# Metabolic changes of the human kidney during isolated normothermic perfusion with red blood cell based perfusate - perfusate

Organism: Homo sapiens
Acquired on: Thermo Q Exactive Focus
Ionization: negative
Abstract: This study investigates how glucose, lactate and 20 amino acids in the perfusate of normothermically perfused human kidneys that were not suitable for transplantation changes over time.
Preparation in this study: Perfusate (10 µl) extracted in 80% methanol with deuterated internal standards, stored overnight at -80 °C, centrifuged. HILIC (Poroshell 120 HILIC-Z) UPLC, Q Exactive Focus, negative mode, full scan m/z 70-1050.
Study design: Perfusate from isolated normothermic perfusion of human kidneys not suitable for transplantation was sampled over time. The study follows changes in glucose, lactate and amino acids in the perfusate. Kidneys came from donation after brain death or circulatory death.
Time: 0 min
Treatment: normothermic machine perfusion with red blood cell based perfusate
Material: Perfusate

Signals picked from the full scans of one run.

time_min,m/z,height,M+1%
12.60,291.007,4.1e5,-
12.60,520.851,3.7e5,-
12.60,352.945,3.1e5,-
12.61,246.981,4.3e6,6
12.61,427.018,8.2e5,-
12.61,224.999,4.0e5,-
12.62,382.926,2.0e6,-
12.62,368.976,5.3e5,-
12.62,258.986,3.8e5,-
12.63,300.923,3.6e6,-
12.63,141.061,7.9e5,-
12.64,140.974,5.0e5,-
12.64,78.958,4.3e5,-
12.65,99.006,9.9e6,-
12.65,144.975,4.1e5,-
12.66,428.102,1.3e6,-
12.66,286.973,9.5e5,-
12.66,141.062,8.0e5,-
12.66,140.970,5.6e5,-
12.67,204.970,1.5e6,-
12.67,270.942,4.2e5,-
12.67,302.902,3.1e5,-
12.68,141.063,6.2e5,-
12.69,73.029,7.4e5,-
12.69,146.966,1.1e6,-
12.71,236.931,6.8e5,-
12.72,78.958,4.0e5,-
12.73,258.913,1.0e6,-
12.73,176.983,9.1e5,-
12.75,141.063,5.1e5,-
12.75,218.920,4.0e5,-
12.75,78.958,3.5e5,-
12.76,78.959,2.8e5,-
12.79,162.960,4.0e5,-
12.80,78.958,3.8e5,-
12.81,100.985,9.3e5,-
12.83,140.971,3.7e5,-
12.84,78.958,4.2e5,-
12.87,292.926,6.9e5,-
12.87,484.024,4.1e5,-
12.87,140.971,3.5e5,-
12.89,175.060,9.2e5,-
12.89,146.045,6.7e5,-
12.89,140.972,3.1e5,-
12.89,174.895,2.9e5,-
12.90,121.029,4.5e5,11
12.90,78.959,3.5e5,-
12.92,165.019,2.2e6,9
12.93,82.030,5.5e5,-
12.93,147.029,3.8e5,7
12.93,133.014,4.3e5,-
12.94,315.041,4.0e5,13
12.95,78.958,3.7e5,-
12.96,191.019,1.5e7,-
12.96,288.072,1.4e6,12
12.96,291.083,1.5e6,10
12.96,173.009,8.7e5,7
12.97,112.985,4.7e5,-
12.97,78.958,4.0e5,-
12.99,175.018,2.9e5,-
13.01,192.023,9.6e5,20
13.01,174.894,3.0e5,-
13.03,78.959,3.1e5,-
13.04,78.958,3.6e5,-
13.05,216.853,4.8e5,-
13.05,175.019,2.9e5,-
13.09,129.019,2.8e5,-
13.12,78.958,3.2e5,-
13.15,78.958,3.1e5,-
13.19,78.958,3.2e5,-
13.19,175.017,2.9e5,-
13.25,78.958,3.1e5,-
13.31,526.884,2.9e5,5
13.33,350.920,8.2e6,-
13.34,78.958,2.9e5,-
13.43,462.042,9.8e5,-
13.45,121.031,4.4e5,-
15.61,96.969,2.8e5,-
16.05,184.136,1.3e6,-
16.13,87.009,5.9e5,-
16.38,120.038,1.0e6,-
16.40,145.098,6.4e5,7
17.35,216.853,1.1e6,-
17.73,392.876,3.5e5,-
17.93,216.853,3.4e6,-
17.93,217.854,7.0e5,5
17.93,214.859,3.1e5,-
17.93,274.882,5.7e6,-
17.93,294.831,7.9e5,28
17.93,275.882,5.8e5,-
17.94,156.998,3.0e5,-
18.23,121.031,6.4e5,-
18.31,119.035,2.1e7,-
18.35,227.005,1.1e6,-
18.59,155.001,8.8e6,-
18.67,112.985,6.5e5,-
18.80,156.001,4.6e5,-
18.84,352.858,3.8e5,-
18.84,312.900,3.4e5,-
18.91,252.934,2.0e6,-
